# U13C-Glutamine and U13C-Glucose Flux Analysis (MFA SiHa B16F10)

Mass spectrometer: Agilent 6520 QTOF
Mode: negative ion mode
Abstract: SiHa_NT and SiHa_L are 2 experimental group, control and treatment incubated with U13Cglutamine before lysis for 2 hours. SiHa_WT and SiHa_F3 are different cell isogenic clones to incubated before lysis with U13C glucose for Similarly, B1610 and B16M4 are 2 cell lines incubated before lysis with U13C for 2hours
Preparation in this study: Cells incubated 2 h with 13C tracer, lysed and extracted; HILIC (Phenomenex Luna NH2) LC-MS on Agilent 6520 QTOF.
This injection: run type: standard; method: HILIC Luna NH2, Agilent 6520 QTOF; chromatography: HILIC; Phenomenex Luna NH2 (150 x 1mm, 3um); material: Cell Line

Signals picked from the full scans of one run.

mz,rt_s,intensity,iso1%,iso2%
314.929,718,7.8e2,-,-
387.022,719,1.1e3,-,-
313.007,719,9.0e2,-,-
325.027,719,8.8e2,-,-
177.983,720,1.5e3,-,-
263.010,721,1.9e3,-,-
340.989,722,1.1e3,-,-
124.963,722,9.8e2,-,-
371.109,722,7.7e2,-,-
387.027,723,1.2e3,-,-
358.887,723,7.9e2,-,-
465.163,724,1.1e3,-,-
362.970,724,9.1e2,-,-
99.006,725,1.4e3,-,-
331.267,725,1.3e3,-,-
257.046,726,2.0e3,-,-
304.932,726,8.2e2,-,-
201.024,727,1.3e3,-,-
443.130,727,1.1e3,-,-
238.958,728,1.3e3,-,-
143.021,728,8.0e2,-,-
217.004,728,7.6e2,-,-
164.969,729,1.9e3,-,-
165.034,729,9.5e2,-,-
350.869,729,8.9e2,-,-
258.985,730,1.9e3,-,-
183.004,730,1.1e3,-,-
354.860,730,8.4e2,-,-
262.927,730,8.3e2,-,-
280.968,731,1.9e3,-,-
178.977,731,1.1e3,-,-
212.958,731,8.0e2,-,-
254.904,731,7.7e2,-,-
328.892,732,1.3e3,-,-
206.966,732,9.1e2,-,-
410.986,733,2.1e3,-,-
358.943,733,1.4e3,-,-
171.138,733,8.6e2,-,-
247.986,733,8.3e2,-,-
302.949,733,8.3e2,-,-
158.949,734,9.9e2,-,-
202.051,734,9.5e2,-,-
450.978,735,9.6e2,-,-
368.885,735,8.4e2,-,-
443.139,735,7.9e2,-,-
124.961,735,7.6e2,-,-
232.062,736,8.1e2,-,-
164.972,737,2.0e3,-,-
392.936,737,1.1e3,-,-
183.000,737,9.0e2,-,-
434.947,738,1.2e3,-,-
427.016,738,8.6e2,-,-
289.063,739,1.4e3,-,-
94.981,740,1.9e3,-,-
253.017,740,1.2e3,-,-
368.889,740,1.0e3,-,-
427.126,741,1.4e3,-,-
352.861,741,1.2e3,-,-
216.922,741,1.0e3,-,-
143.025,741,7.9e2,-,-
180.953,742,1.6e3,-,-
599.233,742,1.1e3,-,-
612.792,742,8.4e2,-,-
274.059,742,8.1e2,-,-
275.105,743,1.1e3,-,-
174.058,744,1.6e3,-,-
246.899,744,1.0e3,-,-
254.907,744,9.9e2,-,-
428.851,744,8.2e2,-,-
222.927,745,1.4e3,-,-
434.855,745,1.2e3,-,-
198.908,745,8.7e2,-,-
261.129,745,8.2e2,-,-
406.157,746,1.4e3,-,-
211.076,746,9.5e2,-,-
440.864,747,1.3e3,-,-
178.978,747,1.3e3,-,-
322.888,747,8.6e2,-,-
286.897,748,8.7e2,-,-
433.293,748,8.5e2,-,-
512.832,748,8.4e2,-,-
254.903,749,8.7e2,-,-
376.908,750,8.9e2,-,-
599.237,750,8.4e2,-,-
376.903,752,1.1e3,-,-
336.904,754,1.0e3,-,-
158.951,755,1.1e3,-,-
506.829,756,1.2e3,-,-
440.866,761,1.0e3,-,-
244.907,762,7.6e2,-,-
275.104,764,1.1e3,-,-
283.262,765,1.2e3,-,-
352.860,766,1.1e3,-,-
223.031,769,1.4e3,-,-
257.044,769,1.3e3,-,-
368.884,769,9.1e2,-,-
183.005,769,8.6e2,-,-
140.941,770,7.7e2,-,-
247.044,771,1.8e3,-,-
162.960,771,1.6e3,-,-
